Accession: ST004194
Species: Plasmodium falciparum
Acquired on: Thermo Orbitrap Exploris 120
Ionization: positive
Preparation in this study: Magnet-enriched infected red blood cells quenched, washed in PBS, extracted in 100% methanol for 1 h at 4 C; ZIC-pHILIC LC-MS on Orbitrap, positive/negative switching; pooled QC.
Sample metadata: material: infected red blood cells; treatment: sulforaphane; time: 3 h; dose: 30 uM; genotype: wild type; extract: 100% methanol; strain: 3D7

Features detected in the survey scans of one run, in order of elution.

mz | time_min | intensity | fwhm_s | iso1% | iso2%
184.174 | 11.22 | 2.6e5 | 7 | - | -
184.139 | 11.22 | 2.5e5 | 8 | - | -
302.135 | 11.23 | 1.3e6 | 14 | - | -
611.103 | 11.23 | 6.3e5 | 13 | - | -
104.107 | 11.23 | 5.5e5 | 15 | - | -
687.201 | 11.23 | 3.8e5 | 6 | - | -
184.011 | 11.23 | 3.6e5 | 10 | - | -
473.139 | 11.23 | 3.2e5 | 10 | - | -
784.585 | 11.23 | 2.7e5 | 36 | - | -
129.066 | 11.25 | 1.3e6 | 13 | - | -
98.984 | 11.25 | 4.3e5 | 25 | - | -
184.028 | 11.25 | 3.6e5 | 19 | - | -
361.183 | 11.26 | 1.4e6 | 16 | - | -
397.150 | 11.26 | 1.0e6 | 10 | - | -
359.148 | 11.26 | 6.7e5 | 7 | - | -
759.573 | 11.26 | 3.5e5 | 34 | - | -
334.054 | 11.26 | 3.4e5 | 6 | - | -
454.848 | 11.26 | 2.3e5 | 4 | - | -
184.007 | 11.26 | 2.2e5 | 7 | - | -
493.141 | 11.26 | 2.2e5 | 5 | - | -
276.155 | 11.28 | 1.2e6 | 15 | - | -
427.232 | 11.28 | 9.2e5 | 13 | - | -
264.055 | 11.28 | 4.9e5 | 8 | - | -
518.130 | 11.28 | 4.6e5 | 10 | - | -
905.680 | 11.28 | 2.9e5 | 18 | - | -
274.103 | 11.28 | 2.9e5 | 12 | - | -
816.703 | 11.29 | 4.3e5 | 31 | - | -
184.036 | 11.29 | 3.8e5 | 14 | - | -
263.050 | 11.31 | 1.2e6 | 13 | - | -
435.146 | 11.31 | 9.6e5 | 11 | - | -
814.688 | 11.31 | 5.2e5 | 15 | - | -
205.082 | 11.31 | 4.0e5 | 11 | - | -
719.058 | 11.31 | 3.3e5 | 14 | - | -
472.357 | 11.31 | 2.4e5 | 10 | - | -
335.064 | 11.32 | 1.2e6 | 11 | 16 | -
342.133 | 11.32 | 6.5e5 | 6 | - | -
253.122 | 11.32 | 5.4e5 | 9 | - | -
389.255 | 11.32 | 5.0e5 | 7 | - | -
378.146 | 11.32 | 5.0e5 | 10 | - | -
447.138 | 11.32 | 4.7e5 | 6 | - | -
419.177 | 11.32 | 4.6e5 | 14 | - | -
267.098 | 11.32 | 4.5e5 | 6 | - | -
356.087 | 11.32 | 4.4e5 | 9 | - | -
400.244 | 11.32 | 3.9e5 | 15 | - | -
292.061 | 11.32 | 3.4e5 | 5 | - | -
352.064 | 11.32 | 3.3e5 | 15 | - | -
85.028 | 11.32 | 3.1e5 | 10 | - | -
787.669 | 11.32 | 2.9e5 | 25 | - | -
453.316 | 11.32 | 2.7e5 | 7 | - | -
124.039 | 11.32 | 2.5e5 | 31 | - | -
180.105 | 11.32 | 2.4e5 | 25 | - | -
519.114 | 11.34 | 8.3e5 | 10 | - | -
378.070 | 11.34 | 7.6e5 | 11 | - | -
112.050 | 11.34 | 6.6e5 | 9 | - | -
308.064 | 11.34 | 4.7e5 | 11 | - | -
340.028 | 11.34 | 4.2e5 | 9 | - | -
149.057 | 11.34 | 3.7e5 | 11 | - | -
531.252 | 11.34 | 3.5e5 | 12 | - | -
360.061 | 11.34 | 2.4e5 | 6 | - | -
774.600 | 11.34 | 2.4e5 | 5 | - | -
195.080 | 11.35 | 1.4e6 | 12 | - | -
483.150 | 11.35 | 9.3e5 | 11 | - | -
270.083 | 11.35 | 8.6e5 | 30 | - | -
455.254 | 11.35 | 7.1e5 | 12 | - | -
148.064 | 11.35 | 4.7e5 | 8 | - | -
669.180 | 11.35 | 4.5e5 | 15 | - | -
331.254 | 11.35 | 4.4e5 | 22 | - | -
246.181 | 11.35 | 4.1e5 | 24 | - | -
363.188 | 11.35 | 3.8e5 | 13 | - | -
264.119 | 11.35 | 3.1e5 | 8 | - | -
340.047 | 11.35 | 2.7e5 | 15 | - | -
301.088 | 11.35 | 2.7e5 | 9 | - | -
146.081 | 11.35 | 2.6e5 | 64 | - | -
519.179 | 11.35 | 2.4e5 | 10 | - | -
149.023 | 11.35 | 2.2e5 | 65 | - | -
431.073 | 11.37 | 1.8e6 | 11 | 13 | -
713.067 | 11.37 | 1.5e6 | 14 | - | -
110.071 | 11.37 | 1.0e6 | 25 | - | -
147.080 | 11.37 | 9.9e5 | 13 | - | -
341.149 | 11.37 | 9.4e5 | 10 | - | -
157.080 | 11.37 | 9.1e5 | 36 | - | -
535.164 | 11.37 | 6.4e5 | 20 | - | -
511.097 | 11.37 | 4.8e5 | 14 | - | -
760.535 | 11.37 | 3.7e5 | 16 | - | -
760.423 | 11.37 | 3.5e5 | 8 | - | -
348.070 | 11.37 | 2.6e5 | 5 | - | -
212.088 | 11.38 | 7.4e5 | 10 | - | -
709.073 | 11.38 | 6.7e5 | 15 | - | -
759.223 | 11.38 | 3.7e5 | 14 | - | -
538.163 | 11.38 | 2.6e5 | 83 | - | -
342.044 | 11.38 | 2.3e5 | 8 | - | -
289.093 | 11.40 | 1.9e6 | 30 | 31 | 18
232.092 | 11.40 | 1.3e6 | 13 | 21 | -
715.064 | 11.40 | 1.3e6 | 16 | - | -
147.072 | 11.40 | 1.2e6 | 5 | - | -
711.070 | 11.40 | 1.2e6 | 15 | - | -
173.021 | 11.40 | 9.7e5 | 13 | - | -
717.061 | 11.40 | 9.7e5 | 9 | - | -
441.184 | 11.40 | 8.4e5 | 12 | - | -
245.107 | 11.40 | 6.0e5 | 6 | - | -
147.082 | 11.40 | 5.1e5 | 5 | - | -
198.124 | 11.40 | 4.6e5 | 15 | - | -
499.181 | 11.40 | 3.3e5 | 24 | - | -
787.604 | 11.40 | 3.3e5 | 40 | - | -
229.182 | 11.40 | 2.6e5 | 26 | - | -
212.104 | 11.40 | 2.3e5 | 23 | - | -
202.107 | 11.42 | 1.1e6 | 10 | - | -
146.092 | 11.42 | 1.1e6 | 12 | - | -
149.081 | 11.42 | 9.5e5 | 15 | - | -
409.154 | 11.42 | 6.2e5 | 14 | - | -
147.070 | 11.42 | 4.3e5 | 5 | - | -
517.182 | 11.42 | 3.9e5 | 15 | - | -
322.066 | 11.42 | 3.6e5 | 13 | - | -
147.067 | 11.42 | 2.8e5 | 15 | - | -
472.097 | 11.42 | 2.7e5 | 7 | - | -
755.142 | 11.42 | 2.5e5 | 8 | - | -
195.003 | 11.42 | 2.3e5 | 11 | - | -
101.071 | 11.43 | 2.1e6 | 13 | - | -
132.102 | 11.43 | 5.0e5 | 62 | - | -
147.084 | 11.43 | 4.2e5 | 5 | - | -
446.154 | 11.45 | 7.3e5 | 9 | - | -
508.110 | 11.45 | 4.3e5 | 13 | - | -
435.165 | 11.45 | 4.0e5 | 9 | - | -
231.093 | 11.45 | 3.4e5 | 10 | - | -
439.186 | 11.45 | 3.2e5 | 8 | - | -
434.162 | 11.46 | 2.3e6 | 13 | 9 | 10
358.164 | 11.46 | 2.2e6 | 14 | 16 | -
398.325 | 11.46 | 1.8e6 | 55 | - | -
229.088 | 11.46 | 9.8e5 | 15 | - | -
128.071 | 11.46 | 7.1e5 | 65 | - | -
474.202 | 11.46 | 5.0e5 | 11 | - | -
130.053 | 11.46 | 4.3e5 | 9 | - | -
276.119 | 11.46 | 3.9e5 | 15 | - | -
454.848 | 11.46 | 3.3e5 | 13 | - | -
293.146 | 11.46 | 2.8e5 | 10 | - | -
193.133 | 11.46 | 2.6e5 | 11 | - | -
252.078 | 11.46 | 2.4e5 | 8 | - | -
754.158 | 11.46 | 2.2e5 | 11 | - | -
608.089 | 11.48 | 1.0e6 | 15 | 22 | -
533.202 | 11.48 | 5.4e5 | 14 | - | -
530.091 | 11.48 | 3.6e5 | 8 | - | -
299.258 | 11.48 | 3.1e5 | 21 | - | -
171.076 | 11.48 | 2.6e5 | 10 | - | -
148.073 | 11.49 | 1.3e6 | 14 | - | -
169.058 | 11.49 | 7.3e5 | 15 | - | -
102.128 | 11.49 | 4.5e5 | 36 | - | -
383.218 | 11.49 | 4.4e5 | 42 | - | -
241.155 | 11.49 | 3.7e5 | 23 | - | -
471.112 | 11.49 | 3.4e5 | 7 | - | -
493.095 | 11.49 | 2.8e5 | 6 | - | -
215.094 | 11.49 | 2.7e5 | 30 | - | -
147.086 | 11.49 | 2.5e5 | 8 | - | -
325.043 | 11.51 | 2.1e6 | 13 | - | -
147.073 | 11.51 | 1.5e6 | 7 | - | -
147.073 | 11.51 | 1.2e6 | 6 | - | -
266.220 | 11.51 | 3.9e5 | 26 | - | -
630.071 | 11.51 | 2.9e5 | 13 | - | -
212.090 | 11.52 | 5.2e5 | 12 | - | -
136.062 | 11.52 | 2.6e5 | 29 | - | -
732.554 | 11.52 | 2.4e5 | 24 | - | -
296.116 | 11.52 | 2.3e5 | 18 | - | -
172.097 | 11.52 | 2.2e5 | 19 | - | -
458.081 | 11.54 | 1.1e6 | 9 | 21 | -
246.110 | 11.54 | 5.5e5 | 12 | - | -
272.172 | 11.54 | 5.0e5 | 22 | - | -
257.149 | 11.54 | 4.2e5 | 26 | - | -
88.039 | 11.55 | 1.6e6 | 11 | - | -
75.613 | 11.55 | 1.2e6 | 49 | - | -
398.827 | 11.55 | 7.8e5 | 37 | - | -
116.034 | 11.55 | 6.8e5 | 15 | - | -
212.102 | 11.55 | 6.2e5 | 21 | - | -
74.024 | 11.55 | 4.8e5 | 11 | - | -
145.097 | 11.55 | 4.1e5 | 63 | - | -
255.134 | 11.55 | 3.4e5 | 10 | - | -
762.246 | 11.55 | 3.4e5 | 15 | - | -
291.130 | 11.55 | 3.0e5 | 15 | - | -
455.190 | 11.55 | 2.8e5 | 8 | - | -
205.082 | 11.55 | 2.4e5 | 17 | - | -
271.227 | 11.55 | 2.3e5 | 10 | - | -
278.123 | 11.55 | 2.2e5 | 12 | - | -
532.199 | 11.57 | 2.2e6 | 13 | - | -
347.025 | 11.57 | 5.4e5 | 11 | - | -
348.773 | 11.57 | 4.1e5 | 29 | - | -
371.265 | 11.57 | 3.7e5 | 57 | - | -
355.223 | 11.57 | 3.1e5 | 19 | - | -
703.575 | 11.57 | 3.0e5 | 21 | - | -
679.463 | 11.57 | 2.8e5 | 29 | - | -
288.104 | 11.57 | 2.6e5 | 7 | - | -
297.243 | 11.57 | 2.4e5 | 18 | - | -
239.139 | 11.58 | 1.0e6 | 32 | 19 | -
457.169 | 11.58 | 7.8e5 | 16 | - | -
100.076 | 11.58 | 3.2e5 | 23 | - | -
247.094 | 11.58 | 2.4e5 | 8 | - | -
482.091 | 11.58 | 2.3e5 | 6 | - | -
651.146 | 11.60 | 5.5e5 | 9 | - | -
341.193 | 11.60 | 4.2e5 | 24 | - | -
697.212 | 11.61 | 2.7e5 | 12 | - | -
613.182 | 11.61 | 2.5e5 | 77 | - | -
349.054 | 11.63 | 1.1e6 | 13 | 16 | -
87.044 | 11.63 | 9.1e5 | 12 | - | -
